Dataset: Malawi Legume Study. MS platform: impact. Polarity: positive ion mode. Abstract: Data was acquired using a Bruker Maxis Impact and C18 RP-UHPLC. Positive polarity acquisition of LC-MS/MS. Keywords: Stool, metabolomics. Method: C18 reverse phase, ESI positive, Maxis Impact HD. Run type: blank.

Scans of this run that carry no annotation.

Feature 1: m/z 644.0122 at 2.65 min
189.9651;3%,
212.9118;3%,
466.5318;3%,
519.9488;3%,
602.0285;6%,
641.0046;37%,
641.5098;10%,
641.6826;3%,
641.8463;3%,
644.0132;100%

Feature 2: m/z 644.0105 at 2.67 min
376.9344;4%,
393.9768;4%,
417.8249;4%,
423.0483;4%,
498.1774;4%,
546.3314;6%,
602.0327;10%,
641.0012;26%,
641.4990;9%,
644.0115;100%

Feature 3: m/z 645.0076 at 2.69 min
417.7996;23%,
439.4645;15%,
578.8317;16%,
581.0332;20%,
616.0319;19%,
622.0136;16%,
641.5076;98%,
642.2903;23%,
642.9913;18%,
645.0143;100%

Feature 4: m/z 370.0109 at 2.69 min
178.0365;43%,
281.7383;46%,
285.9930;33%,
286.1560;35%,
288.7144;44%,
297.9833;57%,
306.9994;55%,
308.9980;33%,
331.9455;43%,
339.0024;100%

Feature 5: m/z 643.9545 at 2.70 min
300.2673;17%,
301.9460;18%,
416.0985;16%,
493.0436;16%,
583.4692;17%,
589.8114;17%,
602.0256;51%,
622.0132;30%,
641.0034;100%,
641.5113;81%

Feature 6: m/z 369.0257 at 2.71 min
77.0743;55%,
149.9456;69%,
210.9180;63%,
247.9379;100%,
309.9526;77%,
310.9316;51%,
329.0043;58%,
341.0095;52%,
348.0180;63%,
360.0158;92%

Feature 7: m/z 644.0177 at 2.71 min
228.9195;6%,
299.0122;7%,
542.6539;6%,
582.0312;10%,
601.8886;7%,
602.0165;23%,
603.0220;9%,
641.0046;52%,
641.5065;9%,
644.0086;100%

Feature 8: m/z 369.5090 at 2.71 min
237.1177;44%,
313.9434;53%,
338.9921;65%,
348.0094;53%,
348.7147;52%,
349.0061;64%,
350.3095;44%,
353.9549;60%,
358.0062;100%,
360.0132;99%

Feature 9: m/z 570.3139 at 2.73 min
195.0004;27%,
216.0495;36%,
218.0445;27%,
282.0181;27%,
332.7509;37%,
399.0644;32%,
492.7986;37%,
535.0070;28%,
537.0833;33%,
570.3187;100%

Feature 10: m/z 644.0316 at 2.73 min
207.9719;21%,
391.9607;29%,
513.0621;21%,
559.8853;21%,
562.4385;24%,
602.0227;100%,
622.0361;31%,
640.9406;25%,
640.9968;46%,
641.4959;22%

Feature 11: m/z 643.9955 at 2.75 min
352.8293;12%,
498.8165;9%,
517.9952;15%,
582.0124;9%,
602.0176;41%,
603.0170;10%,
622.0215;10%,
641.0041;100%,
641.5085;22%,
642.0057;16%

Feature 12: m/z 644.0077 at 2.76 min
244.9307;8%,
290.0158;7%,
455.9868;8%,
557.8855;8%,
602.0260;17%,
621.9920;9%,
622.0412;8%,
641.0007;44%,
641.5048;11%,
644.0118;100%

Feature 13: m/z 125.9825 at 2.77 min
84.9590;100%,
102.9691;32%,
109.0266;8%,
120.9809;20%

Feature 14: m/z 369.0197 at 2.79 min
143.0017;56%,
212.9145;100%,
246.9200;52%,
292.0784;53%,
297.9916;53%,
298.7146;63%,
347.9997;82%,
352.1368;55%,
357.9962;61%,
360.0154;52%

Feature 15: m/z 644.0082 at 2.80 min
393.9027;5%,
540.0078;6%,
547.0106;7%,
602.0195;24%,
603.0287;6%,
637.9855;6%,
640.9974;18%,
641.4999;8%,
642.0475;6%,
644.0128;100%

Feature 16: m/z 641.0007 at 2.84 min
176.9601;19%,
321.8667;26%,
393.9562;22%,
517.9587;19%,
518.0093;22%,
552.4687;19%,
582.0115;21%,
601.9687;30%,
602.0261;100%,
641.0040;54%

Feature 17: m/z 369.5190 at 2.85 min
247.9357;73%,
328.9946;53%,
338.9983;69%,
339.2186;40%,
348.0039;46%,
349.0103;100%,
355.9561;43%,
358.0082;67%,
360.0147;38%,
367.1510;38%

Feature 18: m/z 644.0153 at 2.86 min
518.0020;8%,
562.0065;7%,
599.5178;5%,
602.0198;23%,
602.9701;7%,
608.9437;5%,
630.9980;6%,
641.0023;40%,
641.4919;5%,
644.0087;100%

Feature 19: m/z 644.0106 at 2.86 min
334.2326;5%,
443.7578;4%,
541.9998;4%,
582.0171;5%,
602.0212;23%,
637.9835;4%,
641.0029;37%,
641.5127;17%,
642.0200;4%,
644.0075;100%

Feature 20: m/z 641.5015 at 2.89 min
250.9515;17%,
375.9750;21%,
517.9773;25%,
538.0139;25%,
563.0389;19%,
599.9567;16%,
601.9454;20%,
602.0287;100%,
604.0290;17%,
641.5006;81%

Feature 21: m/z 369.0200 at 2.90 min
180.1589;53%,
221.0997;60%,
229.9226;73%,
230.9877;58%,
247.9375;93%,
269.9712;67%,
317.9504;67%,
318.7039;55%,
339.0054;100%,
360.0111;84%

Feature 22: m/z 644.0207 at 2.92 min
204.9738;10%,
238.9721;10%,
474.1332;9%,
518.0024;14%,
562.0050;12%,
580.4777;11%,
602.0162;47%,
622.0270;9%,
641.0024;100%,
641.5038;28%

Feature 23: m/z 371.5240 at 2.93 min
271.9297;91%,
328.9975;39%,
332.9737;39%,
338.7324;40%,
338.9996;81%,
348.0070;65%,
349.0027;100%,
358.0109;98%,
369.0276;67%,
369.3498;40%

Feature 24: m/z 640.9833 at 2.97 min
129.0191;14%,
203.9926;12%,
426.9283;14%,
479.8975;12%,
548.3987;15%,
555.3327;16%,
592.9094;14%,
602.0239;100%,
619.0932;13%,
622.4312;19%

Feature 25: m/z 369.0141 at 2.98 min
176.9980;60%,
246.9135;66%,
247.9328;74%,
271.9511;100%,
288.9819;82%,
299.9915;60%,
324.9053;70%,
331.9471;86%,
348.1893;70%,
349.0108;78%

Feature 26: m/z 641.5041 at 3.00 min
180.9315;22%,
223.0592;25%,
307.9878;23%,
455.9842;45%,
464.5276;28%,
518.0008;28%,
542.0037;39%,
581.9998;28%,
602.0238;100%,
641.5070;35%

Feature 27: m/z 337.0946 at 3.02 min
155.0727;77%,
206.9987;65%,
214.9966;73%,
261.0245;68%,
270.9733;77%,
292.2477;85%,
305.3118;75%,
306.1480;90%,
318.8616;73%,
331.2151;100%

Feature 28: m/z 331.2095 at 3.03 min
173.0666;7%,
179.0036;7%,
214.9989;8%,
237.0245;9%,
239.2424;9%,
247.0938;8%,
282.9272;8%,
294.9398;8%,
329.1956;27%,
331.2105;100%

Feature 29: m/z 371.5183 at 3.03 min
243.9357;42%,
299.9854;52%,
328.3487;49%,
331.2134;51%,
337.0685;60%,
339.6683;55%,
348.7408;42%,
349.0047;100%,
350.0234;46%,
360.0141;96%

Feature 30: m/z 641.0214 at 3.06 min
183.9542;32%,
275.0082;33%,
381.9676;38%,
558.0350;32%,
565.0562;33%,
577.9756;32%,
581.8341;37%,
602.0185;100%,
603.0073;47%,
622.0334;54%

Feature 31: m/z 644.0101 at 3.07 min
212.0930;7%,
348.8265;7%,
376.9750;7%,
389.9478;7%,
582.0251;10%,
602.0230;23%,
641.0049;45%,
641.3129;8%,
641.5077;29%,
644.0081;100%

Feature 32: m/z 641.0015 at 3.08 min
244.9240;14%,
275.9233;12%,
289.8924;15%,
298.9878;12%,
321.8584;14%,
509.4581;14%,
598.4282;13%,
602.0223;48%,
637.9717;19%,
640.9999;100%

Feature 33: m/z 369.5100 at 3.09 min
123.1131;43%,
205.9622;36%,
243.9418;38%,
247.9246;71%,
301.0217;45%,
313.9444;39%,
321.0315;48%,
331.8675;42%,
333.9561;43%,
349.0033;100%

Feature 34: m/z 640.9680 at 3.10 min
292.9244;38%,
457.5078;30%,
514.9459;28%,
520.0023;49%,
572.4256;28%,
573.9434;28%,
602.0312;100%,
613.3231;32%,
621.9960;31%,
622.3904;30%

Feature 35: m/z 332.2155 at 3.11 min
114.9485;48%,
115.9581;49%,
149.0600;81%,
155.0552;49%,
168.9993;41%,
228.9704;42%,
245.9522;46%,
253.0869;43%,
318.0250;48%,
332.2124;100%

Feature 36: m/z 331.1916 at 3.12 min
148.9579;47%,
149.0587;100%,
153.0019;37%,
155.0232;47%,
255.0072;40%,
283.0940;44%,
287.9988;37%,
308.8734;56%,
324.9315;37%,
329.1990;88%

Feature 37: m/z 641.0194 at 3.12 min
249.0127;26%,
295.0679;27%,
297.9957;28%,
335.2124;27%,
497.1608;28%,
517.9944;33%,
541.9946;24%,
562.0099;40%,
602.0208;100%,
615.0585;25%

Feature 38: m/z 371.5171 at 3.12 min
138.9890;52%,
139.0522;55%,
306.0345;55%,
313.0499;61%,
317.9986;56%,
322.9509;53%,
349.0040;100%,
355.9527;63%,
358.0181;58%,
369.3736;60%

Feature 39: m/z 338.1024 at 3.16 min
81.0706;68%,
189.0498;80%,
194.9433;64%,
219.0070;59%,
301.9328;52%,
306.0638;59%,
318.1372;61%,
330.9096;57%,
331.2170;91%,
338.0978;100%

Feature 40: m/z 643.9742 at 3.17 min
137.0271;24%,
247.9342;26%,
257.0262;26%,
349.0977;26%,
479.5601;22%,
494.8710;22%,
577.2792;24%,
602.0302;100%,
640.9968;66%,
641.5064;36%

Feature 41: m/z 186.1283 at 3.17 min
126.0534;11%,
127.0941;15%,
143.9983;13%,
144.9902;18%,
145.1049;15%,
162.9800;11%,
163.1155;100%,
164.1179;21%,
175.0675;12%,
181.1223;28%

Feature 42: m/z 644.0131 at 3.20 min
334.9791;9%,
414.2569;8%,
525.3578;8%,
602.0233;30%,
631.0034;12%,
641.0055;26%,
641.5021;11%,
642.0046;9%,
642.4938;9%,
644.0131;100%

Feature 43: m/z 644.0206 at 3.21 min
362.6978;9%,
371.8904;9%,
485.7919;9%,
512.8024;10%,
596.7745;9%,
602.0245;27%,
603.0208;18%,
622.0147;12%,
641.0012;100%,
641.5002;22%

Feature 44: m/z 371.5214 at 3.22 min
185.9491;38%,
224.0685;37%,
247.9337;89%,
299.3104;41%,
329.0089;50%,
339.0072;76%,
349.0075;100%,
350.0035;61%,
358.0128;58%,
360.0031;74%

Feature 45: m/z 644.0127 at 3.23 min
327.9383;2%,
380.2243;3%,
500.0093;2%,
602.0279;14%,
618.9659;2%,
622.0297;2%,
637.9644;2%,
641.0059;16%,
641.5063;3%,
644.0095;100%

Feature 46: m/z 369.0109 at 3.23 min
200.0917;34%,
247.9269;68%,
296.0017;32%,
296.9353;39%,
309.2122;33%,
313.8250;34%,
320.9240;43%,
348.0056;35%,
358.0092;58%,
360.0135;100%

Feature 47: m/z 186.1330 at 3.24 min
75.0265;18%,
127.0879;14%,
145.1032;13%,
163.0071;13%,
163.1142;100%,
164.1114;11%,
181.0171;10%,
181.1259;31%,
181.9582;11%,
186.1328;15%

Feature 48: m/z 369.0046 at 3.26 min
232.9236;58%,
245.9468;42%,
247.9284;100%,
254.9164;53%,
269.9377;45%,
277.0050;43%,
329.0086;50%,
340.0103;72%,
349.0024;80%,
367.1684;54%

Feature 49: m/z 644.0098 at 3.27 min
381.2075;7%,
518.0662;7%,
582.0121;9%,
585.1094;7%,
602.0334;24%,
603.0203;8%,
641.0029;29%,
641.3767;13%,
641.5072;14%,
644.0076;100%

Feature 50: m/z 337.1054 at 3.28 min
84.0800;6%,
211.9626;7%,
228.0835;5%,
242.9385;5%,
264.0949;5%,
295.6753;5%,
313.2097;6%,
313.9456;5%,
331.2163;12%,
337.1079;100%

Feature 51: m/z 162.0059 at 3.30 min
84.9568;27%,
116.9698;47%,
137.0249;35%,
137.0554;100%,
138.0623;39%,
140.0586;53%,
149.0479;39%,
149.0656;43%,
151.0637;25%,
160.0681;38%

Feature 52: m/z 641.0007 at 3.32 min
212.1151;16%,
221.1125;15%,
236.8652;15%,
247.9392;21%,
271.0347;18%,
452.0093;16%,
453.0725;15%,
541.7871;20%,
602.0240;82%,
640.9996;100%

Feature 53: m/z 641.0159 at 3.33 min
140.0667;29%,
246.9350;24%,
380.2542;25%,
456.0046;25%,
514.0475;33%,
539.9993;34%,
582.0252;59%,
602.0236;100%,
604.6551;25%,
632.9576;24%

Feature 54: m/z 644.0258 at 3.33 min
245.9380;16%,
265.9513;28%,
336.6542;18%,
540.0111;31%,
542.0140;15%,
602.0132;40%,
602.9969;15%,
637.9727;16%,
641.0069;100%,
641.5072;48%

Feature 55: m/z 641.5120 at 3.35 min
208.9613;40%,
303.0077;34%,
309.9464;35%,
321.0533;41%,
331.9536;33%,
431.2472;35%,
499.9911;34%,
518.4878;34%,
542.4805;41%,
602.0234;100%

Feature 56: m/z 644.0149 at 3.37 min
250.9411;4%,
462.4931;4%,
476.0480;3%,
602.0263;14%,
623.1884;4%,
637.9727;4%,
640.9977;20%,
641.5201;4%,
641.9907;4%,
644.0114;100%

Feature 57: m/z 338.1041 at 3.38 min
142.0484;32%,
156.8987;26%,
163.9933;34%,
169.8725;31%,
182.0352;27%,
276.9408;31%,
295.9048;27%,
332.9997;27%,
333.0702;51%,
338.1089;100%

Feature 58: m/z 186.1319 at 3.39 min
75.0271;10%,
103.0569;10%,
107.0516;9%,
145.1027;24%,
147.0971;12%,
163.0907;10%,
163.1135;100%,
164.1197;14%,
175.0821;12%,
181.1220;48%

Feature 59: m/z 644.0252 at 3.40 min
75.9442;15%,
266.9169;15%,
471.1947;14%,
497.2302;15%,
602.0229;31%,
622.0327;29%,
641.0034;100%,
641.3462;23%,
641.4991;29%,
642.0070;31%

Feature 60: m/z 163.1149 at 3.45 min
84.9580;43%,
86.0027;65%,
95.0097;54%,
97.0022;46%,
110.0367;56%,
137.0573;70%,
139.9768;35%,
142.1194;52%,
149.0643;100%,
151.0660;91%

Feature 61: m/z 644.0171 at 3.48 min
253.2303;11%,
347.0914;7%,
353.2232;6%,
435.9782;7%,
557.7991;8%,
602.0251;12%,
622.0283;8%,
641.0074;35%,
641.5029;8%,
644.0095;100%

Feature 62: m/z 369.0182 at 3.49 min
120.9777;36%,
176.9666;36%,
245.9368;43%,
246.0751;36%,
290.0019;31%,
338.9994;65%,
340.0667;35%,
349.0089;39%,
358.0065;40%,
360.0111;100%

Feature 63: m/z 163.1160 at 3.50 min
89.0093;32%,
112.9898;31%,
119.0435;31%,
137.0567;57%,
143.1669;33%,
149.0629;100%,
150.0637;31%,
160.0519;42%,
160.0725;54%,
163.1162;52%

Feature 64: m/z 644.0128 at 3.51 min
134.9292;6%,
407.1612;5%,
494.2662;6%,
530.0076;8%,
560.0699;5%,
602.0046;9%,
602.0355;6%,
641.0026;9%,
641.5112;7%,
644.0104;100%

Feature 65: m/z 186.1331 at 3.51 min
75.0248;19%,
84.9600;9%,
127.0417;6%,
127.0906;23%,
135.0793;8%,
145.1058;35%,
163.1158;100%,
164.1119;8%,
181.1235;22%,
186.1337;24%

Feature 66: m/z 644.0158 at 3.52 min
178.0033;6%,
309.1149;12%,
367.1074;7%,
560.1108;7%,
602.0251;10%,
603.0222;8%,
640.9978;19%,
641.3672;8%,
641.5168;13%,
644.0101;100%

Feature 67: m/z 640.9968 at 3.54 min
86.9848;27%,
231.9241;24%,
245.0731;30%,
365.1079;23%,
366.1343;23%,
477.8869;24%,
582.0137;27%,
601.1464;26%,
602.0286;100%,
622.0256;36%

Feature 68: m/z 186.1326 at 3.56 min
77.0050;9%,
79.0197;12%,
84.9614;12%,
93.0382;19%,
127.0952;18%,
145.1026;16%,
163.1133;100%,
180.0252;8%,
181.1249;67%,
186.1350;17%

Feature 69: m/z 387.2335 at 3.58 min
130.0865;6%,
303.1776;7%,
316.0687;7%,
323.0767;6%,
337.9114;7%,
339.2364;6%,
342.4096;10%,
349.0014;6%,
362.0240;6%,
387.2361;100%

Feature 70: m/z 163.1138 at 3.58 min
86.0033;44%,
133.9504;36%,
134.9793;68%,
136.9491;42%,
137.0581;81%,
140.0573;100%,
144.1034;42%,
149.0633;92%,
151.0663;71%,
163.1114;36%

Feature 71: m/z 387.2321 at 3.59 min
167.0327;7%,
213.0370;7%,
233.0266;7%,
319.9663;5%,
323.1064;4%,
332.1862;5%,
350.0529;7%,
353.0274;7%,
367.0343;5%,
387.2355;100%

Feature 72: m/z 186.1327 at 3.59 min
75.0248;11%,
107.0533;28%,
116.9996;11%,
127.0944;14%,
145.1048;33%,
163.0059;13%,
163.1161;100%,
180.9997;11%,
181.1234;44%,
186.1324;42%

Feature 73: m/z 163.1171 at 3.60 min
84.9575;26%,
86.0055;37%,
105.0329;37%,
128.0476;27%,
137.0552;91%,
140.0604;100%,
145.0639;65%,
148.0532;30%,
149.0103;24%,
149.0670;43%

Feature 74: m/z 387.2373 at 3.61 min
95.0860;7%,
97.0643;5%,
99.9842;5%,
192.0160;6%,
315.0048;5%,
336.9073;6%,
352.0438;6%,
353.0500;7%,
364.0909;6%,
387.2380;100%

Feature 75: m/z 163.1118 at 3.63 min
100.0174;24%,
101.0344;24%,
118.0240;24%,
137.0602;38%,
140.0424;25%,
140.0629;45%,
149.0626;65%,
151.0636;100%,
160.0715;35%,
161.0684;24%

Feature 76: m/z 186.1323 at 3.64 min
75.0259;13%,
79.0211;8%,
101.9871;6%,
107.0503;6%,
145.1056;28%,
163.1154;100%,
171.0680;11%,
181.1259;40%,
181.9548;9%,
186.1329;17%

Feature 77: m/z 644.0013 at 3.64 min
247.9518;10%,
439.7545;12%,
455.9778;12%,
486.8110;10%,
552.4653;10%,
601.7743;10%,
602.0355;14%,
641.0069;29%,
641.5056;9%,
644.0075;100%

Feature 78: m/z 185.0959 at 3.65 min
79.0212;9%,
145.1058;30%,
160.9866;9%,
163.0029;10%,
163.1149;100%,
174.9966;12%,
179.0062;10%,
180.0165;9%,
181.0779;18%,
181.1270;53%

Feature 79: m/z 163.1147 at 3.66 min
95.0008;20%,
107.0162;14%,
107.1036;23%,
131.0616;16%,
137.0565;100%,
140.0567;14%,
140.1291;16%,
149.0563;30%,
150.0587;14%,
151.0625;18%

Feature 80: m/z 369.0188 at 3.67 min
186.9644;35%,
212.9186;79%,
229.9239;60%,
247.9388;32%,
318.0067;34%,
349.0088;100%,
351.0211;32%,
358.0088;61%,
360.0118;39%,
367.2077;45%

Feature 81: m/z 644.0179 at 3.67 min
582.3165;5%,
601.9883;4%,
602.0266;13%,
603.0144;5%,
603.8409;5%,
617.9660;6%,
622.0317;4%,
641.0056;28%,
642.0073;5%,
644.0133;100%

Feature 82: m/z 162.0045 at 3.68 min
101.9486;53%,
102.0129;52%,
129.9354;48%,
133.0705;52%,
134.9892;47%,
137.0552;85%,
140.0576;47%,
145.0287;63%,
149.0649;100%,
152.9869;60%

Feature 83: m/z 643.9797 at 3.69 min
183.9572;19%,
328.9251;21%,
339.0264;19%,
540.0076;23%,
585.5845;28%,
602.0176;43%,
602.0486;43%,
640.9999;100%,
641.5031;40%,
641.9948;25%

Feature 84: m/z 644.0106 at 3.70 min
223.0309;5%,
262.8909;6%,
497.1324;8%,
504.3835;7%,
582.0184;7%,
602.0193;17%,
641.0050;17%,
641.1020;6%,
641.5102;8%,
644.0062;100%

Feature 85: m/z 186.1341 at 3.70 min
75.0244;8%,
93.0354;11%,
122.0102;6%,
127.0943;18%,
135.0882;6%,
145.1058;32%,
163.1139;100%,
164.1016;8%,
164.1184;8%,
181.1261;25%

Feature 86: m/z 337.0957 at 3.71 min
97.0286;100%,
99.9815;72%,
161.0502;66%,
169.0444;57%,
222.1648;60%,
284.0901;68%,
297.8944;53%,
303.0702;66%,
331.0037;55%,
331.2093;81%

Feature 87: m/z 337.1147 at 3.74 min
105.0436;48%,
151.0755;50%,
237.9369;64%,
310.8477;86%,
313.2009;100%,
314.1538;52%,
315.0525;61%,
321.9262;61%,
332.9273;55%,
335.1931;64%

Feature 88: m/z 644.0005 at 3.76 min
121.9964;35%,
124.9825;25%,
308.1978;30%,
352.0435;32%,
541.9941;37%,
557.6424;27%,
602.0239;100%,
640.9933;64%,
641.0460;52%,
641.5164;27%

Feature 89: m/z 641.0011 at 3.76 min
351.0222;49%,
363.0084;30%,
456.0034;34%,
472.0044;30%,
562.0120;30%,
599.4316;27%,
601.3868;33%,
602.0320;91%,
617.3487;36%,
641.0067;100%

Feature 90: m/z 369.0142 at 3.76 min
161.1421;49%,
163.0720;43%,
202.9447;40%,
212.9169;76%,
245.9373;44%,
247.9214;66%,
270.9440;40%,
330.0101;44%,
355.9432;41%,
360.0181;100%

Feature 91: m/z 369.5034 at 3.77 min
89.0398;32%,
247.9321;39%,
281.1482;34%,
322.9835;32%,
331.9468;56%,
339.0049;58%,
339.9949;32%,
352.4311;40%,
358.0102;44%,
360.0143;100%

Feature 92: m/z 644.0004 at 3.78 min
170.9953;39%,
320.0389;35%,
391.3426;35%,
446.5440;38%,
602.0607;38%,
603.0151;35%,
603.6030;35%,
627.7718;36%,
641.0117;100%,
641.4870;49%

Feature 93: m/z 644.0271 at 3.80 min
215.9312;24%,
247.9362;27%,
304.9791;24%,
455.9909;32%,
471.8560;24%,
496.8738;25%,
522.0013;41%,
602.0196;85%,
641.0099;100%,
641.4896;38%

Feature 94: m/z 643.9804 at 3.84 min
180.9674;30%,
181.1101;24%,
186.9657;29%,
256.0674;24%,
602.0316;100%,
630.2938;26%,
637.9506;24%,
641.0014;86%,
641.5006;49%,
641.9991;49%

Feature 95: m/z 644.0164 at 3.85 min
237.0146;4%,
376.7947;5%,
381.0080;4%,
399.9781;4%,
490.0675;4%,
513.9406;4%,
602.0229;7%,
641.0004;15%,
641.5114;5%,
644.0103;100%

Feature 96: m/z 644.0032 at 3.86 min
272.8248;22%,
369.2387;18%,
480.3005;19%,
582.0184;19%,
602.0344;47%,
603.1113;18%,
618.9020;19%,
641.0048;100%,
641.2852;19%,
641.5156;40%

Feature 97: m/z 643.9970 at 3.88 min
192.1127;33%,
440.8449;33%,
458.9467;37%,
524.3401;33%,
596.9854;35%,
602.0114;100%,
603.0251;57%,
640.9316;36%,
640.9996;77%,
641.5048;85%

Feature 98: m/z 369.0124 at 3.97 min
210.9126;50%,
245.9423;62%,
254.9312;100%,
267.9430;66%,
272.0092;64%,
299.9692;52%,
339.0046;52%,
339.7523;76%,
349.0059;60%,
353.9510;66%

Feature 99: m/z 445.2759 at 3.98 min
222.1592;8%,
222.9709;9%,
226.9182;7%,
241.8708;8%,
287.1201;8%,
387.9054;8%,
396.3507;7%,
404.0176;7%,
422.0902;7%,
445.2768;100%

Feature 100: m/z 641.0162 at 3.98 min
167.0066;14%,
298.0988;16%,
301.9406;15%,
517.9962;22%,
537.9519;15%,
567.2698;17%,
597.3513;18%,
602.0227;94%,
603.0340;17%,
641.0085;100%

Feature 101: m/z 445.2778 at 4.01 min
80.9472;9%,
182.9970;16%,
217.0724;10%,
219.0960;11%,
313.1317;8%,
330.2747;8%,
342.8072;11%,
401.1714;10%,
412.4765;17%,
445.2755;100%

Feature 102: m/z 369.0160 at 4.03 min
229.9198;56%,
247.9325;100%,
282.9932;38%,
289.9883;47%,
297.7073;51%,
339.2084;54%,
348.9945;51%,
360.0122;36%,
360.2389;42%,
369.0179;70%

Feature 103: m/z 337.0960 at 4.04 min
217.0370;58%,
239.0565;56%,
259.1711;50%,
264.1524;56%,
285.1927;50%,
294.9076;69%,
295.2025;61%,
306.3471;83%,
325.7104;100%,
327.0358;67%

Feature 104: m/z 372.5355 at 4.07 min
81.0716;59%,
241.0287;43%,
244.9276;48%,
285.9969;45%,
339.0021;100%,
340.0040;40%,
348.0028;61%,
349.0065;56%,
358.0030;59%,
360.0173;79%

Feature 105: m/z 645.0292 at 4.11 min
205.1637;83%,
260.9695;76%,
264.9899;68%,
353.0464;66%,
362.8440;100%,
482.3816;80%,
494.2616;63%,
528.1007;73%,
555.0298;90%,
641.5134;100%

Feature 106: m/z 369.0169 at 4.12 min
225.2572;34%,
227.9722;46%,
247.9349;53%,
254.9285;41%,
307.9970;37%,
338.9985;34%,
348.0039;38%,
349.0030;100%,
357.9987;41%,
359.0133;30%

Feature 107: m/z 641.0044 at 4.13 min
223.1380;32%,
335.0511;41%,
399.0256;32%,
437.9807;33%,
443.1233;38%,
518.0231;36%,
581.9829;36%,
602.0114;99%,
605.5314;41%,
641.0027;100%

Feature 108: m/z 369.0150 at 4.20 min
243.9448;29%,
246.9157;28%,
269.9359;28%,
278.9295;22%,
307.9919;33%,
309.9991;24%,
343.0164;26%,
348.7429;22%,
349.0079;100%,
350.0100;24%

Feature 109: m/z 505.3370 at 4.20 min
146.0574;9%,
152.0167;9%,
255.0412;9%,
276.9917;10%,
305.9183;12%,
383.1129;9%,
463.9509;14%,
503.0157;11%,
503.5013;9%,
505.3363;100%

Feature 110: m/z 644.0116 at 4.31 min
342.9197;10%,
349.0477;12%,
526.2325;13%,
551.9583;10%,
582.0399;11%,
584.0639;13%,
602.0161;12%,
622.0139;19%,
640.9992;20%,
644.0117;100%

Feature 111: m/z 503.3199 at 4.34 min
118.0957;9%,
173.0585;9%,
271.7225;14%,
315.9792;12%,
337.1900;10%,
353.9171;11%,
416.2132;11%,
430.5257;9%,
482.1444;10%,
503.3211;100%

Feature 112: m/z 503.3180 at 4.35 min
111.0823;5%,
167.0976;4%,
183.0359;5%,
265.0811;6%,
291.1050;5%,
349.9482;5%,
404.9742;5%,
427.4282;5%,
482.0539;5%,
503.3168;100%

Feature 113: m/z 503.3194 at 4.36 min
170.9882;7%,
171.1070;7%,
182.9527;6%,
185.0830;7%,
208.1849;6%,
211.9713;6%,
263.9726;6%,
360.9602;6%,
379.0866;7%,
503.3180;100%

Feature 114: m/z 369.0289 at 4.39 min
186.9653;36%,
229.9357;45%,
247.9405;100%,
272.0038;38%,
296.9398;38%,
338.0105;54%,
338.9987;37%,
348.0092;44%,
349.0052;60%,
352.2658;41%

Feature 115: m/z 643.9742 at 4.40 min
159.0285;46%,
269.0267;54%,
279.0691;52%,
359.0459;44%,
450.5518;48%,
501.0245;56%,
518.9604;59%,
574.3691;48%,
624.5571;57%,
641.0061;100%

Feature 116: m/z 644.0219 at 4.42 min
127.0723;6%,
130.9996;6%,
250.9802;6%,
513.0098;6%,
600.0187;7%,
602.0298;13%,
621.0690;6%,
640.9993;11%,
641.4894;7%,
644.0123;100%

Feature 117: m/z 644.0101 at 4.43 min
171.1224;7%,
212.0019;5%,
247.9397;6%,
252.9437;6%,
341.0709;7%,
371.0152;7%,
582.2037;7%,
602.0197;16%,
622.0259;6%,
644.0096;100%

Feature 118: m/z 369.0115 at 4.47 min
79.0528;41%,
145.0305;40%,
147.0109;52%,
158.0059;40%,
287.9960;44%,
312.8372;47%,
331.9566;44%,
336.1900;43%,
339.0040;95%,
358.0164;100%
